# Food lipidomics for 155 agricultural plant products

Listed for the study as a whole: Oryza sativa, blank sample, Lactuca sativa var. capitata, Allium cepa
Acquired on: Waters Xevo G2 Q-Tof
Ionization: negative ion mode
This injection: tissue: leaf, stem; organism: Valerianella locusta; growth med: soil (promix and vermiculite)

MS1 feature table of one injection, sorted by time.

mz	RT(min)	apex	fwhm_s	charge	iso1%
840.554	7.70	2.4e2	2	-	-
162.841	7.70	4.1e2	1	-	-
245.948	7.70	2.2e2	2	-	-
670.456	7.71	3.9e2	2	-	-
219.843	7.71	5.8e2	3	-	-
769.447	7.71	3.0e2	2	-	-
1450.020	7.71	2.6e2	4	-	-
485.280	7.71	2.5e2	2	-	-
255.821	7.71	2.4e2	2	-	-
320.715	7.72	3.1e2	2	-	-
696.481	7.73	5.2e2	7	-	-
693.444	7.73	4.8e2	7	-	-
221.846	7.73	2.8e2	2	-	-
741.476	7.73	2.3e2	3	-	-
1448.952	7.73	2.2e2	6	-	-
957.780	7.74	2.6e2	5	-	-
862.688	7.74	8.8e2	3	1	72
793.431	7.74	2.2e2	3	-	-
552.577	7.74	1.9e2	4	-	-
324.710	7.75	4.6e2	3	-	-
1141.893	7.75	2.6e2	6	1	50
130.043	7.75	1.8e2	2	-	-
199.805	7.76	6.5e2	7	-	-
101.933	7.76	4.4e2	6	-	-
137.006	7.76	2.3e2	3	-	-
938.545	7.77	4.4e2	9	-	-
585.539	7.78	4.8e2	5	-	-
142.883	7.78	4.0e2	14	-	-
670.453	7.80	2.8e2	4	-	-
245.946	7.80	2.6e2	7	-	-
696.462	7.81	5.4e2	10	-	-
673.470	7.81	3.9e2	5	-	-
322.711	7.81	2.9e2	5	-	-
840.577	7.81	2.2e2	8	-	-
609.589	7.83	2.2e2	8	-	-
937.521	7.84	4.1e2	4	-	-
160.842	7.84	3.0e2	7	-	-
124.053	7.84	2.1e2	7	-	-
219.847	7.85	5.5e2	5	-	-
1130.895	7.85	4.4e2	9	-	-
601.555	7.85	3.6e2	6	-	-
1131.874	7.85	2.1e2	5	-	-
1003.856	7.88	7.6e2	6	1	87
694.455	7.88	1.9e2	5	-	-
320.722	7.90	2.2e2	6	-	-
197.811	7.91	7.8e2	4	-	-
322.717	7.92	3.5e2	4	-	-
550.574	7.92	2.1e2	4	-	-
672.464	7.92	5.3e2	1	-	-
1447.974	7.93	2.0e2	5	-	-
109.041	7.93	8.8e2	14	-	-
221.841	7.93	3.0e2	6	-	-
939.539	7.93	2.1e2	6	-	-
195.812	7.94	7.4e2	2	-	-
937.552	7.94	4.4e2	3	-	-
127.052	7.94	3.0e2	2	-	-
800.560	7.94	1.9e2	2	-	-
1117.896	7.94	3.8e2	4	-	-
549.569	7.94	3.2e2	1	-	-
134.035	7.95	3.4e2	1	-	-
257.817	7.95	2.3e2	2	-	-
123.055	7.95	2.2e2	6	-	-
199.804	7.95	5.1e2	5	-	-
160.842	7.95	3.2e2	1	-	-
971.789	7.96	4.1e2	3	-	-
696.470	7.96	2.9e2	3	-	-
951.509	7.96	2.7e2	2	-	-
697.493	7.96	3.7e2	2	-	-
672.480	7.96	5.9e2	2	-	-
963.746	7.97	2.4e2	1	-	-
972.795	7.97	5.8e2	1	-	-
669.446	7.98	6.0e2	2	-	-
938.537	7.98	4.0e2	5	-	-
485.284	7.98	2.8e2	1	-	-
961.761	7.98	1.9e2	2	-	-
579.607	7.98	4.6e2	3	-	-
599.548	7.98	4.2e2	2	-	-
120.056	7.98	2.1e2	2	-	-
565.581	7.99	5.7e2	1	-	-
187.945	7.99	3.3e2	2	-	-
693.446	7.99	2.5e2	2	-	-
263.885	7.99	2.0e2	2	-	-
696.462	7.99	7.8e2	2	-	-
130.038	7.99	3.1e2	2	-	-
696.487	8.00	2.6e2	2	-	-
199.808	8.00	6.6e2	1	-	-
219.847	8.00	5.0e2	3	-	-
1445.980	8.00	1.9e2	2	-	-
791.503	8.00	1.9e2	2	-	-
1003.844	8.01	3.0e2	3	-	-
221.841	8.01	4.1e2	2	-	-
195.808	8.01	6.5e2	3	-	-
162.839	8.01	2.3e2	2	-	-
672.472	8.02	4.9e2	4	-	-
697.472	8.02	4.7e2	1	-	-
565.599	8.02	3.5e2	2	-	-
144.883	8.03	4.5e2	2	-	-
219.844	8.03	7.6e2	3	-	-
320.720	8.03	3.8e2	5	-	-
748.630	8.03	3.4e2	3	1	73
